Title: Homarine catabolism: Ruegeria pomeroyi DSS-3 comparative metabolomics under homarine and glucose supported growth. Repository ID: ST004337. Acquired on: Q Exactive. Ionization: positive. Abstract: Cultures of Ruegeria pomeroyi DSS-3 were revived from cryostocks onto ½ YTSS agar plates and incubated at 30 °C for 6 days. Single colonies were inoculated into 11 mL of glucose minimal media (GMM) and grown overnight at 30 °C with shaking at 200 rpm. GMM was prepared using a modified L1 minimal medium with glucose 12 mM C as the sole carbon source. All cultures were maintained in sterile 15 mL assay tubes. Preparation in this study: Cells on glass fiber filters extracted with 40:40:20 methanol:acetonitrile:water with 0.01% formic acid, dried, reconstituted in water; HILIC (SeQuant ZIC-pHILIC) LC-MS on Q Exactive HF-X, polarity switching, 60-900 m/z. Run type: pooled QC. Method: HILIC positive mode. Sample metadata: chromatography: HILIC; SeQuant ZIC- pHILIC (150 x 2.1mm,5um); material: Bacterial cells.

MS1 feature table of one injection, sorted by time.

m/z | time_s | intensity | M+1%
100.0760 | 1227 | 8.2e4 | -
75.0559 | 1227 | 8.8e4 | -
141.1133 | 1230 | 4.1e4 | -
176.1159 | 1231 | 1.8e4 | -
60.0581 | 1231 | 8.3e4 | -
141.1133 | 1232 | 3.9e4 | -
60.0581 | 1234 | 8.8e4 | -
60.0581 | 1235 | 8.5e4 | -
130.0975 | 1235 | 5.0e4 | -
184.1301 | 1235 | 6.7e4 | -
176.1222 | 1236 | 6.9e4 | -
207.1091 | 1236 | 5.9e4 | -
187.1313 | 1236 | 2.7e4 | -
84.0643 | 1237 | 4.0e4 | -
60.0581 | 1237 | 9.4e4 | -
183.1116 | 1237 | 2.2e4 | -
135.1016 | 1237 | 1.9e4 | -
122.0846 | 1238 | 2.8e4 | -
120.0949 | 1238 | 3.9e4 | -
167.1034 | 1238 | 3.2e4 | -
229.0910 | 1239 | 1.9e4 | -
75.0762 | 1239 | 8.6e4 | -
70.0658 | 1240 | 3.0e4 | -
60.0581 | 1241 | 8.9e4 | -
62.0608 | 1241 | 1.3e5 | -
127.0978 | 1241 | 3.7e4 | -
60.0581 | 1241 | 1.0e5 | -
80.0501 | 1242 | 6.1e4 | -
135.1017 | 1242 | 1.8e4 | -
135.1016 | 1246 | 1.9e4 | -
75.0559 | 1246 | 9.2e4 | -
123.0999 | 1249 | 4.4e4 | -
88.0762 | 1251 | 8.0e4 | 7
112.1123 | 1251 | 3.5e4 | -
95.0496 | 1254 | 7.7e4 | -
100.0761 | 1255 | 8.8e4 | -
111.0686 | 1257 | 5.7e4 | -
95.0496 | 1258 | 7.7e4 | -
88.0762 | 1259 | 7.5e4 | -
141.1133 | 1268 | 3.6e4 | -
111.0686 | 1274 | 5.4e4 | -
88.0762 | 1274 | 7.8e4 | -
148.1058 | 1275 | 3.0e4 | -
136.9497 | 1277 | 2.2e4 | -
101.1077 | 1281 | 1.8e4 | -
222.9652 | 1283 | 1.7e4 | -
60.0581 | 1286 | 6.9e4 | -
100.0761 | 1288 | 8.6e4 | -
111.0686 | 1289 | 4.9e4 | -
100.0760 | 1291 | 8.0e4 | -
100.0761 | 1294 | 8.1e4 | -
111.0686 | 1297 | 4.6e4 | -
88.0762 | 1299 | 7.2e4 | -
100.0761 | 1303 | 8.2e4 | -
111.0686 | 1304 | 4.7e4 | -
100.0761 | 1307 | 7.8e4 | -
141.1133 | 1307 | 3.5e4 | -
136.9497 | 1309 | 2.6e4 | -
111.0686 | 1311 | 4.3e4 | -
136.9497 | 1311 | 2.5e4 | -
150.0266 | 1314 | 2.9e4 | -
141.1133 | 1315 | 3.5e4 | -
100.0761 | 1317 | 8.0e4 | -
136.9497 | 1317 | 2.7e4 | -
111.0686 | 1317 | 4.0e4 | -
95.0496 | 1319 | 8.2e4 | -
88.0762 | 1320 | 7.2e4 | -
136.9497 | 1327 | 2.9e4 | -
111.0686 | 1327 | 4.2e4 | -
100.0761 | 1331 | 7.9e4 | -
111.0686 | 1331 | 3.7e4 | -
136.9497 | 1334 | 2.8e4 | -
111.0686 | 1338 | 3.9e4 | -
62.0608 | 1339 | 1.0e5 | -
111.0686 | 1339 | 4.0e4 | -
88.0762 | 1340 | 7.5e4 | -
100.0761 | 1343 | 8.6e4 | -
75.0559 | 1344 | 8.8e4 | -
80.0501 | 1344 | 5.5e4 | -
177.0545 | 1347 | 9.1e4 | -
111.0686 | 1353 | 3.6e4 | -
111.0686 | 1356 | 3.6e4 | -
111.0686 | 1358 | 3.2e4 | -
100.0761 | 1365 | 7.1e4 | -
124.0411 | 1365 | 1.9e4 | -
164.9204 | 1370 | 2.4e4 | -
124.0412 | 1374 | 1.9e4 | -
96.9577 | 1375 | 7.6e4 | -
375.9372 | 1376 | 2.7e4 | -
96.9577 | 1377 | 8.4e4 | -
221.0168 | 1383 | 2.2e4 | -
219.9826 | 1384 | 1.8e4 | -
168.9459 | 1385 | 2.9e4 | -
111.0686 | 1388 | 2.4e4 | -
124.0411 | 1388 | 2.3e4 | -
164.0667 | 1388 | 1.3e5 | -
144.9273 | 1388 | 8.6e4 | -
304.9366 | 1389 | 3.8e4 | -
124.0870 | 1389 | 2.4e4 | -
212.9860 | 1390 | 2.6e4 | -
